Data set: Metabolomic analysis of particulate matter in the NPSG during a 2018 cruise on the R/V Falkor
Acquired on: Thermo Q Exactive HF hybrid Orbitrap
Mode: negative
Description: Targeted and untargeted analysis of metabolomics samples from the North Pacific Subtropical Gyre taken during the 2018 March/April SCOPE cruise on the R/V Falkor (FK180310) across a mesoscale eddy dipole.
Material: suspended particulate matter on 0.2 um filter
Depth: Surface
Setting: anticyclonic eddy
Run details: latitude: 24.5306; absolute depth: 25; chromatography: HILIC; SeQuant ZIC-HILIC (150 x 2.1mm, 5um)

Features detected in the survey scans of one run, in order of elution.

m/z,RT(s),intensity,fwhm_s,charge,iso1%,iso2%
244.906,1250,1.5e5,20,-,-,-
310.878,1250,1.3e5,14,-,-,-
208.953,1250,1.3e5,23,-,-,-
270.942,1251,1.6e5,13,-,-,-
121.028,1251,1.5e5,27,-,-,-
247.931,1252,4.2e5,38,-,-,-
580.313,1252,2.5e5,6,-,-,-
304.404,1253,5.7e5,48,-,-,-
61.016,1253,5.7e5,4,-,-,-
311.892,1253,5.2e5,21,-,-,-
458.859,1253,5.1e5,52,-,-,-
394.851,1253,4.9e5,45,-,-,-
500.816,1253,2.2e5,37,-,-,-
288.887,1253,2.0e5,47,-,-,-
248.895,1253,1.6e5,8,-,-,-
251.421,1254,2.7e5,38,-,-,-
182.923,1254,1.9e5,20,-,-,-
157.015,1254,1.0e5,5,-,-,-
434.844,1255,3.1e5,29,-,-,-
76.969,1255,1.4e5,4,-,-,-
118.951,1255,1.1e5,6,-,-,-
107.037,1256,1.8e5,8,-,-,-
165.077,1256,1.4e5,11,-,-,-
323.899,1256,1.8e5,16,-,-,-
633.796,1257,3.0e5,6,-,-,-
284.906,1257,2.2e5,17,-,-,-
443.853,1258,2.5e5,14,-,-,-
101.023,1258,1.4e5,7,-,-,-
161.046,1259,3.1e5,28,-,-,-
61.027,1259,2.8e5,31,-,-,-
349.883,1259,2.1e5,17,-,-,-
111.055,1260,4.8e5,8,-,-,-
496.337,1260,4.5e5,22,-,-,-
147.067,1260,4.3e5,23,-,-,-
99.019,1260,4.2e5,6,-,-,-
111.019,1260,3.9e5,10,-,-,-
137.035,1260,3.8e5,24,-,-,-
172.062,1260,3.5e5,13,-,-,-
116.024,1260,3.3e5,12,-,-,-
76.003,1260,3.2e5,6,-,-,-
146.035,1260,3.1e5,12,-,-,-
202.073,1260,3.0e5,6,-,-,-
166.061,1260,2.5e5,19,-,-,-
258.909,1260,2.5e5,9,-,-,-
216.089,1260,2.4e5,13,-,-,-
135.055,1260,2.3e5,14,-,-,-
123.019,1260,2.2e5,13,-,-,-
191.057,1260,2.0e5,9,-,-,-
80.916,1260,2.0e5,22,-,-,-
140.045,1260,1.9e5,16,-,-,-
286.891,1261,4.2e5,44,-,-,-
284.408,1262,2.8e5,22,-,-,-
353.896,1262,2.7e5,43,-,-,-
310.878,1262,1.5e5,8,-,-,-
145.979,1262,1.3e5,10,-,-,-
96.959,1262,1.2e5,6,-,-,-
496.836,1263,5.2e5,13,-,-,-
304.902,1263,3.7e5,33,-,-,-
357.386,1264,5.6e5,20,-,-,-
114.018,1264,2.3e5,16,-,-,-
390.871,1265,4.2e5,9,-,-,-
101.034,1265,1.5e5,15,-,-,-
138.030,1265,1.6e5,22,-,-,-
549.818,1266,3.5e5,37,-,-,-
454.852,1266,2.3e5,6,-,-,-
134.972,1266,1.6e5,15,-,-,-
525.832,1266,1.4e5,17,-,-,-
208.953,1266,1.3e5,6,-,-,-
392.855,1267,3.5e5,19,-,-,-
67.029,1267,2.9e5,25,-,-,-
102.989,1267,2.6e5,38,-,-,-
82.974,1267,2.4e5,36,-,-,-
207.953,1267,1.9e5,8,-,-,-
177.946,1268,3.4e5,12,-,-,-
568.834,1268,3.2e5,13,-,-,-
470.838,1268,2.9e5,32,-,-,-
402.372,1268,2.2e5,13,-,-,-
735.752,1268,2.0e5,7,-,-,-
87.044,1268,1.7e5,12,-,-,-
416.899,1268,1.6e5,4,-,-,-
71.982,1269,2.3e5,16,-,-,-
314.917,1269,2.2e5,17,-,-,-
390.372,1270,5.0e5,32,-,-,-
61.002,1270,3.3e5,6,-,-,-
61.027,1270,3.0e5,22,-,-,-
833.730,1270,1.9e5,7,-,-,-
661.452,1270,1.7e5,8,-,-,-
337.888,1271,4.8e5,7,-,-,-
352.863,1271,2.8e5,37,-,-,-
354.892,1271,2.7e5,53,-,-,-
610.825,1271,2.6e5,6,-,-,-
676.109,1271,2.2e5,8,-,-,-
61.005,1271,1.7e5,8,-,-,-
458.827,1271,1.6e5,5,-,-,-
187.062,1272,4.6e5,21,-,-,-
133.040,1272,3.8e5,22,-,-,-
243.919,1272,2.6e5,31,-,-,-
652.817,1272,2.3e5,34,-,-,-
719.096,1273,2.5e5,4,-,-,-
323.899,1273,1.9e5,13,-,-,-
